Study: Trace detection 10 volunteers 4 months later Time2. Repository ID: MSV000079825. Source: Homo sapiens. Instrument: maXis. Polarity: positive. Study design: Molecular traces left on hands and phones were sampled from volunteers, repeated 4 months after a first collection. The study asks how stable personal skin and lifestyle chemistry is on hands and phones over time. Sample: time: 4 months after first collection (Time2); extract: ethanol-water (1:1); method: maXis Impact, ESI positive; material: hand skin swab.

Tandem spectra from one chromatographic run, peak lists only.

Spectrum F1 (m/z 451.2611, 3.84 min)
Masse 171.1056, Int. 2118
Masse 177.1139, Int. 2856
Masse 212.1093, Int. 1735
Masse 225.1103, Int. 1709
Masse 237.1345, Int. 1735
Masse 258.1179, Int. 1709
Masse 260.1331, Int. 1863
Masse 277.1521, Int. 1837
Masse 299.0895, Int. 1683
Masse 432.2397, Int. 2347
Masse 433.2548, Int. 2627
Masse 435.2191, Int. 1887
Masse 449.2474, Int. 6992
Masse 451.2661, Int. 10000

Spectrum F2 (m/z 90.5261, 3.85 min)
Masse 74.9395, Int. 1522
Masse 79.0178, Int. 7734
Masse 87.0128, Int. 3291
Masse 88.0104, Int. 2964
Masse 88.0231, Int. 10000

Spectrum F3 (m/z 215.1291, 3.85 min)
Masse 91.0558, Int. 5215
Masse 95.0605, Int. 5044
Masse 99.0860, Int. 5298
Masse 109.1019, Int. 7349
Masse 123.0798, Int. 8374
Masse 129.0878, Int. 5469
Masse 133.1006, Int. 9741
Masse 169.1194, Int. 7437
Masse 174.0863, Int. 5811
Masse 196.1437, Int. 5386
Masse 197.1113, Int. 9570
Masse 202.0791, Int. 6152
Masse 208.0956, Int. 5811
Masse 215.1301, Int. 10000

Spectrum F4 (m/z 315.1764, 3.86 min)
Masse 81.0694, Int. 1896
Masse 114.0546, Int. 1804
Masse 151.0422, Int. 1743
Masse 151.0740, Int. 1743
Masse 206.1137, Int. 2141
Masse 209.0470, Int. 2202
Masse 221.0942, Int. 2018
Masse 237.1087, Int. 1835
Masse 243.1099, Int. 1957
Masse 249.1296, Int. 2507
Masse 299.1801, Int. 3333
Masse 308.1334, Int. 2385
Masse 313.1917, Int. 1896
Masse 315.1797, Int. 10000

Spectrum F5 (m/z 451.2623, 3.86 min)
Masse 183.1208, Int. 931
Masse 187.1012, Int. 931
Masse 267.1627, Int. 986
Masse 287.1440, Int. 959
Masse 295.1513, Int. 1110
Masse 307.1211, Int. 945
Masse 308.1614, Int. 863
Masse 335.1784, Int. 1123
Masse 371.1903, Int. 945
Masse 391.2079, Int. 1246
Masse 425.7032, Int. 863
Masse 433.2509, Int. 1096
Masse 449.2479, Int. 5796
Masse 451.2609, Int. 10000

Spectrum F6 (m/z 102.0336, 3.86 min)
Masse 79.0169, Int. 9116
Masse 79.0872, Int. 588
Masse 82.0210, Int. 2537
Masse 82.9583, Int. 1508
Masse 84.9606, Int. 1471
Masse 88.0238, Int. 10000
Masse 91.0326, Int. 3235
Masse 92.0976, Int. 1250
Masse 92.8900, Int. 2279
Masse 96.9540, Int. 2169
Masse 97.0301, Int. 7979
Masse 97.0873, Int. 845
Masse 99.9596, Int. 588
Masse 100.0367, Int. 1691

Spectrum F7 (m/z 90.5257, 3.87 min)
Masse 79.0175, Int. 6074
Masse 81.5181, Int. 2349
Masse 88.0234, Int. 10000
Masse 90.5267, Int. 769

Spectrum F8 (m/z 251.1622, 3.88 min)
Masse 80.0869, Int. 1814
Masse 101.1031, Int. 1837
Masse 153.0231, Int. 1981
Masse 154.0979, Int. 1479
Masse 164.0035, Int. 1647
Masse 170.0486, Int. 6514
Masse 177.1022, Int. 6157
Masse 179.1140, Int. 1479
Masse 203.0706, Int. 2124
Masse 211.9693, Int. 1409
Masse 218.1069, Int. 1527
Masse 228.0763, Int. 1409
Masse 233.1233, Int. 1337
Masse 251.1629, Int. 10000

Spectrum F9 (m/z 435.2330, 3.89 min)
Masse 135.0803, Int. 1549
Masse 141.0951, Int. 1573
Masse 153.0816, Int. 1573
Masse 207.1007, Int. 1549
Masse 225.1582, Int. 1622
Masse 236.1016, Int. 1526
Masse 239.0034, Int. 1913
Masse 243.1100, Int. 1647
Masse 300.1093, Int. 2930
Masse 328.1810, Int. 1526
Masse 396.7979, Int. 2107
Masse 433.2335, Int. 2590
Masse 433.2478, Int. 2349
Masse 435.2352, Int. 10000

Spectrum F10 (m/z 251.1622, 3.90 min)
Masse 101.0962, Int. 1210
Masse 107.0844, Int. 641
Masse 142.1395, Int. 1021
Masse 151.0779, Int. 668
Masse 153.0235, Int. 867
Masse 170.0459, Int. 1318
Masse 184.1567, Int. 1102
Masse 200.0613, Int. 596
Masse 207.1349, Int. 596
Masse 211.1355, Int. 614
Masse 212.0996, Int. 668
Masse 219.1047, Int. 723
Masse 229.1143, Int. 596
Masse 251.1628, Int. 10000

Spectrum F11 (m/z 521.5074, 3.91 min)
Masse 124.0810, Int. 3926
Masse 127.0540, Int. 3403
Masse 177.1244, Int. 4763
Masse 193.1548, Int. 3508
Masse 215.1481, Int. 3875
Masse 219.1012, Int. 3403
Masse 240.0074, Int. 3875
Masse 294.0956, Int. 3560
Masse 297.1445, Int. 3508
Masse 360.1840, Int. 3455
Masse 423.7384, Int. 4084
Masse 514.2693, Int. 3613
Masse 519.2187, Int. 4031
Masse 519.2803, Int. 10000

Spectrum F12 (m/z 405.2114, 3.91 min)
Masse 93.0646, Int. 4294
Masse 111.0810, Int. 4470
Masse 125.0986, Int. 10000
Masse 207.0593, Int. 3882
Masse 213.1135, Int. 9590
Masse 215.1481, Int. 6587
Masse 227.1256, Int. 5586
Masse 231.1213, Int. 4119
Masse 245.1401, Int. 5586
Masse 329.2741, Int. 3882
Masse 331.1221, Int. 3882
Masse 369.1946, Int. 4353
Masse 382.7825, Int. 4470
Masse 387.2053, Int. 5527

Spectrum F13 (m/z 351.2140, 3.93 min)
Masse 125.1053, Int. 2214
Masse 145.1017, Int. 3215
Masse 158.0760, Int. 2250
Masse 217.0203, Int. 2322
Masse 225.0474, Int. 2607
Masse 231.1037, Int. 2214
Masse 233.1504, Int. 2428
Masse 235.1177, Int. 2214
Masse 305.0839, Int. 2428
Masse 306.0859, Int. 2179
Masse 308.0843, Int. 2465
Masse 343.1809, Int. 3142
Masse 349.1988, Int. 9819
Masse 351.2169, Int. 10000

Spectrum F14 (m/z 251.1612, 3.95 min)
Masse 101.0910, Int. 2032
Masse 125.1164, Int. 1979
Masse 133.0660, Int. 1951
Masse 151.1155, Int. 1517
Masse 152.0564, Int. 1653
Masse 167.1275, Int. 1572
Masse 168.0009, Int. 1653
Masse 169.1249, Int. 1626
Masse 170.0471, Int. 2603
Masse 177.1018, Int. 1572
Masse 184.1553, Int. 2603
Masse 203.0818, Int. 1924
Masse 222.1874, Int. 1517
Masse 251.1631, Int. 10000

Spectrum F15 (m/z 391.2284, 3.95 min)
Masse 111.0835, Int. 2739
Masse 157.0882, Int. 2856
Masse 171.1003, Int. 3206
Masse 196.0727, Int. 2361
Masse 203.1313, Int. 5887
Masse 217.1460, Int. 5278
Masse 245.1361, Int. 6295
Masse 262.1244, Int. 6004
Masse 355.2191, Int. 4430
Masse 372.2299, Int. 2828
Masse 373.2217, Int. 10000
Masse 374.2309, Int. 3993
Masse 375.2259, Int. 2420
Masse 389.1933, Int. 3876

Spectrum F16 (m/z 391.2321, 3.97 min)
Masse 111.0812, Int. 3069
Masse 125.0940, Int. 2198
Masse 149.0236, Int. 2079
Masse 157.0846, Int. 2773
Masse 171.0981, Int. 2040
Masse 203.1257, Int. 2139
Masse 227.1316, Int. 1881
Masse 231.1230, Int. 2673
Masse 245.1385, Int. 2871
Masse 262.1154, Int. 3367
Masse 373.2195, Int. 10000
Masse 374.2270, Int. 5684
Masse 381.1914, Int. 1743
Masse 389.2163, Int. 1921

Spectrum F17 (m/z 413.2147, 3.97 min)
Masse 143.0592, Int. 919
Masse 149.1111, Int. 894
Masse 165.0525, Int. 869
Masse 167.1121, Int. 907
Masse 183.0965, Int. 907
Masse 205.1261, Int. 907
Masse 262.1236, Int. 907
Masse 264.0896, Int. 1385
Masse 325.0765, Int. 856
Masse 352.1051, Int. 995
Masse 393.2612, Int. 970
Masse 397.2391, Int. 856
Masse 411.2089, Int. 983
Masse 413.2150, Int. 10000

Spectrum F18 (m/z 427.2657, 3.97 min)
Masse 165.1344, Int. 486
Masse 198.1600, Int. 465
Masse 225.0863, Int. 566
Masse 252.2016, Int. 472
Masse 260.0719, Int. 501
Masse 265.1418, Int. 676
Masse 311.0853, Int. 508
Masse 329.0898, Int. 494
Masse 337.0912, Int. 537
Masse 381.1875, Int. 610
Masse 401.1349, Int. 465
Masse 425.2249, Int. 1068
Masse 425.7521, Int. 501
Masse 427.2665, Int. 10000

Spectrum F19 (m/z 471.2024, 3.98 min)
Masse 107.0535, Int. 7695
Masse 146.0935, Int. 4934
Masse 147.1201, Int. 5132
Masse 209.0872, Int. 4736
Masse 235.0769, Int. 10000
Masse 249.0966, Int. 6118
Masse 255.1241, Int. 5195
Masse 266.1506, Int. 5063
Masse 309.1480, Int. 9736
Masse 451.2691, Int. 4670
Masse 469.2332, Int. 7041
Masse 469.2650, Int. 4868
Masse 469.2760, Int. 6445
Masse 469.2906, Int. 5591

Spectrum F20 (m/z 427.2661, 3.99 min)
Masse 89.0576, Int. 659
Masse 109.0624, Int. 670
Masse 113.0937, Int. 670
Masse 163.1125, Int. 680
Masse 171.0977, Int. 762
Masse 227.1348, Int. 731
Masse 370.1059, Int. 752
Masse 386.1096, Int. 700
Masse 395.1352, Int. 670
Masse 408.7801, Int. 752
Masse 411.2908, Int. 670
Masse 425.2239, Int. 1030
Masse 425.2578, Int. 1339
Masse 427.2691, Int. 10000

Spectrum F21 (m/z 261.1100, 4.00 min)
Masse 161.0950, Int. 6753
Masse 165.0782, Int. 8503
Masse 168.0784, Int. 7877
Masse 168.9671, Int. 6879
Masse 171.0665, Int. 6999
Masse 192.0803, Int. 8004
Masse 199.0828, Int. 7625
Masse 207.0547, Int. 7505
Masse 207.0805, Int. 7505
Masse 215.0576, Int. 7877
Masse 217.1142, Int. 9128
Masse 222.1163, Int. 10000
Masse 225.0207, Int. 6879
Masse 233.0685, Int. 6879

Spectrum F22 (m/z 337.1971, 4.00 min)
Masse 125.0986, Int. 935
Masse 175.1540, Int. 1022
Masse 188.1043, Int. 906
Masse 195.1076, Int. 950
Masse 220.0773, Int. 921
Masse 286.1634, Int. 1467
Masse 307.1245, Int. 892
Masse 308.1403, Int. 1136
Masse 317.1205, Int. 878
Masse 317.1523, Int. 978
Masse 319.1474, Int. 1022
Masse 330.1125, Int. 892
Masse 335.2039, Int. 950
Masse 337.2005, Int. 10000

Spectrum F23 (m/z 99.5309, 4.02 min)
Masse 79.0165, Int. 10000
Masse 87.0147, Int. 7837
Masse 88.0188, Int. 6621
Masse 89.0050, Int. 7026
Masse 91.0957, Int. 3108
Masse 93.9558, Int. 2703
Masse 97.0266, Int. 7837

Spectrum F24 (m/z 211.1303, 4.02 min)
Masse 95.0819, Int. 4148
Masse 105.0267, Int. 3777
Masse 126.1092, Int. 4592
Masse 138.0667, Int. 4519
Masse 147.0792, Int. 3777
Masse 149.0618, Int. 3999
Masse 151.1474, Int. 4888
Masse 177.1219, Int. 4075
Masse 178.0953, Int. 4741
Masse 180.0822, Int. 4888
Masse 183.1317, Int. 4148
Masse 193.1604, Int. 3999
Masse 199.0802, Int. 4592
Masse 211.1283, Int. 10000

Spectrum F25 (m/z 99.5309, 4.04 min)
Masse 81.0713, Int. 6626
Masse 88.0015, Int. 7954
Masse 91.0387, Int. 10000
Masse 96.0079, Int. 1927
Masse 97.0266, Int. 7710

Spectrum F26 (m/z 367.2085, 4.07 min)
Masse 159.0609, Int. 2469
Masse 167.0555, Int. 2428
Masse 183.0722, Int. 3252
Masse 197.9975, Int. 2676
Masse 225.1460, Int. 2551
Masse 281.1321, Int. 2551
Masse 298.1367, Int. 2510
Masse 303.1114, Int. 2469
Masse 349.1759, Int. 2593
Masse 356.2101, Int. 2756
Masse 365.1389, Int. 4280
Masse 365.1909, Int. 4238
Masse 365.2315, Int. 9629
Masse 367.2077, Int. 10000

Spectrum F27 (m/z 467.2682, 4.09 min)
Masse 121.0375, Int. 2837
Masse 158.1585, Int. 2568
Masse 161.0575, Int. 3643
Masse 205.0832, Int. 1970
Masse 208.0954, Int. 2000
Masse 244.8473, Int. 2268
Masse 374.1482, Int. 1970
Masse 413.2543, Int. 2059
Masse 442.9311, Int. 2268
Masse 446.2966, Int. 2299
Masse 447.2617, Int. 2030
Masse 449.2648, Int. 2925
Masse 465.2534, Int. 6748
Masse 467.2646, Int. 10000

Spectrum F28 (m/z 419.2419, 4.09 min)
Masse 167.0683, Int. 985
Masse 185.1206, Int. 1284
Masse 213.1144, Int. 1000
Masse 227.1269, Int. 1239
Masse 231.1204, Int. 1716
Masse 245.1387, Int. 1656
Masse 246.1452, Int. 1000
Masse 265.1384, Int. 1553
Masse 267.1091, Int. 1239
Masse 269.0709, Int. 1299
Masse 401.2163, Int. 3926
Masse 412.2152, Int. 985
Masse 417.1456, Int. 1313
Masse 419.2398, Int. 10000

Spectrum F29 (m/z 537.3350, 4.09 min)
Masse 138.0220, Int. 1475
Masse 189.9895, Int. 1373
Masse 224.1078, Int. 1555
Masse 227.1288, Int. 1879
Masse 229.1592, Int. 1394
Masse 281.1353, Int. 1899
Masse 283.1544, Int. 1637
Masse 335.1735, Int. 1899
Masse 385.0204, Int. 1394
Masse 449.1277, Int. 1697
Masse 517.2202, Int. 1959
Masse 534.3027, Int. 1737
Masse 535.3105, Int. 6929
Masse 537.3387, Int. 10000

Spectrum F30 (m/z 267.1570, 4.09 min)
Masse 103.8712, Int. 2339
Masse 149.1256, Int. 2622
Masse 151.0738, Int. 3145
Masse 179.1057, Int. 2460
Masse 194.0789, Int. 2500
Masse 195.0706, Int. 2500
Masse 207.1003, Int. 2542
Masse 207.1920, Int. 2542
Masse 231.0672, Int. 2379
Masse 233.1108, Int. 2379
Masse 246.1227, Int. 2542
Masse 249.1415, Int. 3145
Masse 257.9258, Int. 2379
Masse 267.1581, Int. 10000
